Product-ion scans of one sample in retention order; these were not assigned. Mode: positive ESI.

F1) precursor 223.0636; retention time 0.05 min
[55.9283, 100]; [67.0485, 96]; [102.9750, 87]; [58.0624, 85]

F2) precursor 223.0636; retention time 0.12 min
[209.0129, 100]; [149.0240, 51]; [157.0927, 40]; [118.8587, 38]; [167.0027, 37]

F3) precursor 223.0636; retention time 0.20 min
[209.0132, 100]; [184.7893, 22]; [53.9348, 20]; [94.9704, 20]; [79.9809, 19]; [61.0184, 18]; [80.0409, 18]

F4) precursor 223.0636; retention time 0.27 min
[209.0126, 100]; [53.0094, 28]; [148.1244, 28]; [161.1037, 27]; [159.1198, 27]; [109.1140, 26]; [91.0580, 26]; [135.0936, 25]

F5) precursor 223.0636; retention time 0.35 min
[209.0128, 100]; [215.0490, 35]; [64.9143, 28]

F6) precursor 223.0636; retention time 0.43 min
[173.5211, 100]; [209.0132, 84]; [191.5150, 22]; [82.1234, 21]; [80.8021, 21]; [53.7202, 21]; [65.6383, 21]; [90.2639, 19]; [69.1679, 19]; [149.8792, 18]

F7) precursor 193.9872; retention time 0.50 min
[84.9604, 100]; [135.0449, 16]; [102.9708, 7]; [131.9873, 6]; [103.0072, 5]; [147.0338, 5]; [55.0197, 4]; [63.0919, 4]; [62.0884, 4]; [55.0336, 4]

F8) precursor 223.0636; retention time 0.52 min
[209.0131, 100]; [84.9602, 45]; [149.0241, 29]; [97.9881, 22]; [83.9839, 22]; [122.0290, 21]

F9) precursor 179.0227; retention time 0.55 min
[84.9604, 100]; [88.9531, 11]; [173.5244, 11]; [102.9708, 7]; [150.3625, 4]; [90.5899, 4]; [105.4571, 3]

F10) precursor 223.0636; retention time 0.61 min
[209.0126, 100]; [128.0367, 68]; [193.2072, 61]; [74.0440, 58]; [58.9401, 55]

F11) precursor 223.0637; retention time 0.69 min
[209.0127, 100]; [130.8933, 46]; [89.9645, 45]; [83.0385, 43]; [92.0330, 41]

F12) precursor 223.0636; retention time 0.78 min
[209.0127, 100]; [74.0037, 35]; [197.1193, 34]; [87.1179, 31]; [148.0863, 28]; [51.0393, 28]; [134.9092, 26]

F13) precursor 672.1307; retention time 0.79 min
[276.0167, 100]; [214.9878, 75]; [198.9926, 65]; [215.9954, 63]; [256.9983, 62]; [346.0220, 62]; [217.0032, 61]; [242.9827, 56]; [291.0402, 53]; [226.9876, 48]

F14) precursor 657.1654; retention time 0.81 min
[200.0230, 100]; [241.0496, 80]; [348.0597, 56]; [260.0442, 56]; [330.0497, 39]; [270.0290, 33]; [366.0702, 29]; [228.0197, 27]; [311.0577, 22]; [247.0143, 17]

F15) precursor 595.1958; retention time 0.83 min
[314.0846, 100]; [332.0952, 91]; [296.0754, 8]; [304.0161, 6]; [274.1064, 6]; [586.2858, 6]; [277.7301, 6]; [397.9636, 5]; [496.9956, 5]; [140.9924, 5]

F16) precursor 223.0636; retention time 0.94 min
[209.0131, 100]; [127.8549, 27]; [182.2314, 24]; [160.9771, 24]; [217.2453, 23]; [81.0962, 23]; [140.8334, 23]; [158.0886, 22]; [185.1418, 22]

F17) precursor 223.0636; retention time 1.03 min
[173.5219, 100]; [209.0129, 55]; [199.0116, 16]; [52.7771, 15]; [218.5720, 15]; [149.6213, 15]; [78.4601, 14]; [51.4359, 13]; [105.7850, 13]; [53.9067, 13]

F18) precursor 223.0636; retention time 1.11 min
[173.5212, 100]; [148.2294, 17]; [131.2228, 17]; [185.9886, 17]; [209.0123, 17]; [52.0512, 14]

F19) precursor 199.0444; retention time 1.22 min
[173.5256, 100]; [130.9827, 29]; [173.5161, 27]; [144.9982, 10]; [87.1998, 6]; [106.5326, 6]; [93.5748, 5]; [50.6053, 5]; [134.0654, 5]; [124.7096, 5]

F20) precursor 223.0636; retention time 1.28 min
[209.0126, 100]; [68.9947, 30]; [83.0086, 24]; [90.9446, 24]

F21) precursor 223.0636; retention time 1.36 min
[209.0132, 100]; [132.9651, 50]; [94.8989, 47]; [51.9661, 38]

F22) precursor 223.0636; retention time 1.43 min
[173.5183, 100]; [173.5275, 76]; [209.0128, 69]; [173.2096, 22]; [202.2663, 22]; [66.8114, 20]; [74.6807, 20]; [113.8033, 19]; [141.3560, 19]

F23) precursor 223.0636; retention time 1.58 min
[209.0126, 100]; [192.9643, 73]; [88.1125, 63]; [111.8880, 63]; [79.0977, 59]

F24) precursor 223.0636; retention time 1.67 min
[209.0129, 100]; [147.8438, 58]; [89.0050, 51]; [120.0682, 50]; [114.0121, 47]; [61.9994, 46]; [103.8983, 45]; [187.8388, 45]

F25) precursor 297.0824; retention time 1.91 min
[283.0307, 100]; [267.0015, 56]; [53.9926, 11]; [86.0218, 10]; [233.2459, 10]; [87.8901, 10]; [73.9835, 9]

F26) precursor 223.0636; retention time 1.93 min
[209.0132, 100]; [72.8867, 60]; [63.8829, 54]; [115.9423, 43]

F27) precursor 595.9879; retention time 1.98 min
[401.9894, 100]; [481.9568, 83]; [136.0628, 72]; [367.9269, 48]; [123.0561, 29]; [287.9599, 16]; [328.8930, 11]; [383.9804, 11]; [386.0101, 10]; [97.0288, 10]

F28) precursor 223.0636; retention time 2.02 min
[209.0130, 100]; [94.1291, 18]; [107.9697, 15]; [148.8770, 14]

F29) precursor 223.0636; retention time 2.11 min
[173.5226, 100]; [209.0125, 39]; [128.9323, 30]; [115.2305, 30]; [100.1749, 29]; [212.1286, 26]; [100.2082, 26]; [212.7285, 25]; [77.5306, 25]; [75.2768, 24]

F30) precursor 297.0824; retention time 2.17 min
[283.0302, 100]; [267.0007, 26]; [104.8465, 12]; [236.9216, 12]; [135.9763, 12]; [78.9456, 12]; [82.0374, 11]; [89.0165, 11]

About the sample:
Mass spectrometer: Thermo Fusion
Run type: standard
Material: metabolite standards
Title: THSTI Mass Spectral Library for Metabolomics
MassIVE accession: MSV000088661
